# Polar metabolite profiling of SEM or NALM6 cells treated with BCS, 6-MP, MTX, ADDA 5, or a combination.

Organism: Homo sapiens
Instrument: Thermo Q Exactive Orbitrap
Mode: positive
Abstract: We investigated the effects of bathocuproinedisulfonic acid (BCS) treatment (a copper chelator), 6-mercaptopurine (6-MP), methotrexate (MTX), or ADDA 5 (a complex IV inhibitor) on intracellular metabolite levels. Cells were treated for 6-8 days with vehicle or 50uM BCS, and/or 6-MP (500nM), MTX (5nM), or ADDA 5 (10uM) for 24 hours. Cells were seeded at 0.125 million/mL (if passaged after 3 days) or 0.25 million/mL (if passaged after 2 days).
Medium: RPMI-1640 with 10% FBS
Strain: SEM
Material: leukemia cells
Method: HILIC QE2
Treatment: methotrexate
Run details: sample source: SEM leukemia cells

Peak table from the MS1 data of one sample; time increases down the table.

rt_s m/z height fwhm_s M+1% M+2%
347 158.045 1.2e6 23 9 -
347 367.004 6.1e5 39 - -
347 276.071 3.9e5 22 - -
347 309.126 3.0e5 9 - -
347 398.976 2.9e5 12 - -
347 135.079 2.0e5 62 - -
349 73.076 1.1e6 7 - -
349 82.053 6.9e5 15 - -
349 271.038 6.8e5 15 - -
349 431.093 5.5e5 12 - -
349 171.076 4.0e5 23 - -
349 226.017 3.4e5 52 - -
349 245.076 2.5e5 15 - -
349 124.124 2.4e5 13 - -
349 243.097 2.2e5 19 - -
349 310.068 2.2e5 62 - -
349 126.087 2.0e5 12 - -
349 359.108 1.7e5 10 - -
349 343.113 1.5e5 16 - -
349 113.107 1.4e5 33 - -
349 146.980 1.4e5 19 - -
349 96.044 1.4e5 22 - -
349 323.080 1.3e5 9 - -
349 186.095 1.3e5 70 - -
349 338.034 1.2e5 25 - -
352 111.066 1.4e6 12 - -
352 139.074 1.2e6 23 - -
352 112.051 1.1e6 23 - -
352 124.091 1.1e6 30 - -
352 72.068 5.2e5 13 - -
352 99.068 4.9e5 13 - -
352 96.068 4.0e5 13 - -
352 140.034 2.3e5 29 - -
353 85.077 2.3e5 7 - -
353 140.017 1.8e5 80 - -
353 526.022 1.7e5 6 - -
353 253.104 1.4e5 19 - -
355 283.038 2.6e5 20 - -
355 172.060 1.6e5 20 - -
356 124.051 5.9e5 15 - -
356 816.930 3.4e5 19 - -
356 352.017 1.7e5 20 - -
356 88.022 1.7e5 204 - -
357 117.066 1.4e6 13 - -
357 127.087 1.4e6 6 - -
357 156.077 1.3e6 22 - -
357 170.092 1.1e6 6 - -
357 150.103 1.1e6 35 - -
357 131.082 1.1e6 6 - -
357 145.097 9.6e5 7 - -
357 102.066 9.1e5 12 - -
357 197.103 9.0e5 48 - -
357 74.096 8.8e5 7 - -
357 168.113 8.0e5 13 - -
357 144.077 7.7e5 20 - -
357 208.119 7.6e5 39 - -
357 184.108 7.0e5 6 - -
357 89.071 6.9e5 20 - -
357 116.082 6.8e5 13 - -
357 141.077 6.6e5 20 - -
357 209.103 6.1e5 7 - -
357 168.077 4.7e5 13 - -
357 100.051 4.7e5 34 - -
357 195.124 4.6e5 26 - -
357 129.102 4.5e5 20 - -
357 108.056 4.4e5 13 - -
357 185.103 4.3e5 28 - -
357 156.113 4.3e5 13 - -
357 101.107 4.2e5 7 - -
357 232.119 4.0e5 6 - -
357 199.119 3.6e5 20 - -
357 172.108 3.5e5 12 - -
357 130.061 3.3e5 29 - -
357 117.102 3.3e5 20 - -
357 211.119 3.3e5 13 - -
357 200.103 3.1e5 17 - -
357 154.061 3.1e5 16 - -
357 146.092 2.9e5 15 - -
357 143.093 2.7e5 16 - -
357 169.097 2.5e5 20 - -
357 250.129 2.5e5 15 - -
357 157.097 2.3e5 22 - -
357 162.103 2.3e5 22 - -
357 261.145 2.0e5 20 - -
357 164.118 1.5e5 25 - -
357 139.070 1.4e5 12 - -
359 190.109 1.4e6 35 - -
359 138.116 6.0e5 10 - -
359 152.101 4.0e5 28 - -
359 91.107 2.2e5 13 - -
359 254.095 1.3e5 16 - -
362 809.977 1.0e6 6 - -
362 206.140 3.7e5 26 - -
362 243.135 2.5e5 47 - -
362 433.331 1.8e5 31 - -
362 110.060 1.6e5 33 - -
362 129.122 1.5e5 12 - -
362 335.015 1.3e5 39 - -
363 438.060 1.2e6 7 - -
363 814.933 1.1e6 6 - -
363 231.097 9.1e5 39 - -
363 96.056 5.5e5 23 - -
363 319.020 5.1e5 6 - -
363 351.010 4.9e5 7 - -
363 225.087 4.7e5 15 - -
363 760.583 3.7e5 6 - -
363 253.082 3.3e5 10 - -
363 788.613 2.9e5 4 - -
363 299.123 2.2e5 19 - -
363 124.040 2.0e5 28 - -
363 227.103 1.9e5 15 - -
363 285.094 1.8e5 32 - -
363 126.087 1.6e5 20 - -
363 306.263 1.5e5 19 - -
363 173.056 1.5e5 28 - -
363 239.149 1.4e5 19 - -
365 115.087 1.5e6 20 - -
365 192.124 1.5e6 26 - -
365 87.055 1.4e6 31 - -
365 86.079 1.4e6 9 - -
365 76.039 1.3e6 9 - -
365 196.119 1.3e6 36 - -
365 100.087 1.2e6 13 - -
365 128.082 1.2e6 45 - -
365 115.050 1.2e6 9 - -
365 107.060 1.2e6 7 - -
365 124.051 1.2e6 9 - -
365 169.108 1.2e6 28 - -
365 152.082 1.1e6 20 - -
365 114.066 1.1e6 50 - -
365 109.076 1.0e6 34 - -
365 130.098 9.7e5 37 - -
365 177.113 8.9e5 26 - -
365 167.129 8.8e5 26 - -
365 158.092 8.4e5 44 - -
365 99.092 8.1e5 20 - -
365 183.124 7.6e5 25 - -
365 95.060 7.2e5 45 - -
365 84.056 7.0e5 35 - -
365 206.104 6.9e5 22 - -
365 241.064 6.9e5 6 - -
365 75.055 5.9e5 22 - -
365 99.068 5.8e5 26 - -
365 189.114 5.7e5 29 - -
365 222.135 5.4e5 13 - -
365 188.093 4.8e5 35 - -
365 96.068 4.6e5 9 - -
365 111.079 4.5e5 22 - -
365 180.124 4.1e5 29 - -
365 144.113 4.0e5 13 - -
365 178.098 3.8e5 7 - -
365 233.151 3.5e5 25 - -
365 234.135 3.5e5 9 - -
365 100.039 3.4e5 45 - -
365 236.114 3.3e5 13 - -
365 177.077 3.3e5 37 - -
365 210.135 3.2e5 20 - -
365 154.117 2.6e5 39 - -
365 171.124 2.6e5 45 - -
365 157.108 2.6e5 38 - -
365 198.087 2.6e5 23 - -
365 226.130 2.5e5 20 - -
365 207.088 2.4e5 16 - -
365 80.049 2.4e5 53 - -
365 141.114 2.3e5 28 - -
365 191.129 2.3e5 45 - -
365 218.140 2.2e5 22 - -
365 238.130 2.1e5 45 - -
365 277.103 1.9e5 32 - -
365 244.119 1.8e5 13 - -
365 207.135 1.8e5 16 - -
365 71.060 1.7e5 48 - -
365 245.151 1.7e5 25 - -
365 203.093 1.7e5 12 - -
365 208.156 1.7e5 16 - -
365 354.987 1.6e5 23 - -
365 420.318 1.4e5 25 - -
365 224.150 1.2e5 12 - -
368 124.098 1.8e5 25 - -
369 138.049 1.4e6 7 - -
369 231.135 3.6e5 28 - -
369 190.071 1.8e5 39 - -
371 196.060 1.3e6 25 9 -
371 86.084 6.6e5 13 - -
371 219.135 4.1e5 31 - -
371 146.060 3.4e5 19 - -
371 169.145 3.0e5 42 - -
371 195.135 2.1e5 32 - -
371 137.035 1.3e5 20 - -
372 179.129 3.5e5 28 - -
372 180.096 3.4e5 38 - -
373 98.075 3.7e5 22 - -
373 86.073 2.5e5 25 - -
373 118.065 2.1e5 22 - -
373 126.087 1.7e5 6 - -
373 82.065 1.6e5 50 - -
375 137.045 2.2e5 12 - -
376 104.053 9.9e5 13 - -
376 216.134 8.7e5 19 - -
376 160.060 7.9e5 31 - -
